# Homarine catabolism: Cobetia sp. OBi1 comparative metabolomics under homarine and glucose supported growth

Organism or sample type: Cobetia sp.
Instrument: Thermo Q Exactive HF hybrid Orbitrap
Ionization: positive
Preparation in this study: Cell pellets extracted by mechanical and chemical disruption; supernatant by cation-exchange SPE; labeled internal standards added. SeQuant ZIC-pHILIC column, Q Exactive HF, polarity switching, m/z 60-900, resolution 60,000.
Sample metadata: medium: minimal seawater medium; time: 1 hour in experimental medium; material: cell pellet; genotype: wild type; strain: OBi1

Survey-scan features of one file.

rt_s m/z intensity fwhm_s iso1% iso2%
1017 143.082 2.9e6 3 6 -
1017 64.017 4.3e5 17 - -
1017 60.065 4.0e5 12 - -
1017 159.077 2.9e5 3 - -
1017 229.155 2.4e5 24 11 -
1017 105.043 2.0e5 53 6 3
1017 148.061 1.9e5 4 - -
1017 158.081 1.2e5 27 - -
1017 60.058 1.0e5 15 - -
1017 228.196 9.6e4 719 - -
1022 161.129 9.4e4 27 9 -
1039 143.082 5.1e6 5 6 -
1039 159.077 3.6e5 5 7 -
1039 148.061 1.8e5 5 5 -
1050 143.082 5.2e5 4 6 -
1071 143.082 1.3e6 4 6 -
1071 159.077 1.1e5 4 - -
1087 84.081 1.1e5 33 8 -
1088 130.087 2.6e5 27 7 -
1089 147.113 6.0e5 27 7 1
1093 159.077 1.8e5 6 - -
1096 143.082 2.8e6 6 6 -
1096 148.061 9.7e4 7 - -
1107 143.082 6.0e6 5 6 -
1107 159.077 4.6e5 5 7 -
1107 148.061 1.8e5 5 - -
1112 143.082 6.8e6 4 6 -
1112 159.077 5.5e5 4 - -
1112 148.061 1.8e5 4 - -
1112 130.050 1.2e5 4 - -
1112 138.055 1.0e5 4 - -
1126 143.082 1.8e6 6 6 -
1126 159.077 1.4e5 4 - -
1134 175.119 2.4e6 29 6 -
1137 143.082 4.0e6 6 6 -
1137 159.077 2.8e5 5 - -
1137 148.061 1.3e5 6 - -
1138 185.127 5.8e6 31 0 -
1138 184.124 2.3e5 30 - -
1143 207.109 1.4e5 29 - -
1153 112.062 1.7e5 11 - -
1170 143.082 3.4e5 16 - -
1197 123.056 2.1e5 48 - -
1205 255.098 2.5e5 39 12 -
1209 143.082 5.9e5 5 - -
1215 143.082 9.4e5 4 6 -
1225 112.062 1.6e5 16 - -
1227 143.082 9.3e5 5 6 -
1240 143.082 2.1e5 4 - -
1250 128.954 8.7e5 278 - -
1251 144.928 1.7e5 282 - -
1251 120.973 9.6e4 181 - -
1254 62.983 1.7e5 331 - -
1256 143.082 1.8e5 5 - -
1261 141.051 8.8e4 377 - -
1262 122.007 9.3e4 277 - -
1266 143.082 5.9e5 4 - -
1271 123.041 3.9e5 420 - -
1291 143.082 6.7e5 4 - -
1310 180.045 1.3e5 350 - -
1312 143.040 1.1e5 158 - -
1316 112.062 1.4e5 6 - -
1316 75.100 1.1e5 170 - -
1316 259.148 1.0e5 16 12 -
1318 111.092 9.8e6 3 - -
1318 85.077 8.3e6 4 - -
1318 112.087 6.1e6 4 - -
1318 126.103 5.1e6 4 - -
1318 101.071 4.7e6 4 4 -
1318 97.077 3.1e6 4 - -
1318 70.066 2.7e6 4 - -
1318 113.108 2.6e6 3 - -
1318 109.076 1.7e6 4 - -
1318 130.098 1.3e6 4 - -
1318 100.087 1.3e6 3 - -
1318 115.087 1.1e6 4 - -
1318 95.061 1.0e6 4 6 -
1318 140.082 9.7e5 4 - -
1318 110.072 9.5e5 4 - -
1318 122.072 9.5e5 4 - -
1318 127.087 8.7e5 4 - -
1318 87.056 6.8e5 4 - -
1318 89.072 6.6e5 4 - -
1318 128.082 6.5e5 4 - -
1318 117.103 6.3e5 4 - -
1318 136.087 5.1e5 4 - -
1318 152.082 3.5e5 4 - -
1318 125.071 3.4e5 4 - -
1318 166.098 3.1e5 5 - -
1318 94.066 3.0e5 4 - -
1318 123.092 2.9e5 4 - -
1318 98.097 2.7e5 3 - -
1318 76.040 2.6e5 4 - -
1318 131.082 2.4e5 4 - -
1318 138.066 2.4e5 4 - -
1318 144.077 2.3e5 4 - -
1318 82.066 1.9e5 5 - -
1318 84.081 1.7e5 4 - -
1318 108.056 1.6e5 4 - -
1318 156.077 1.5e5 5 - -
1318 124.051 1.1e5 5 - -
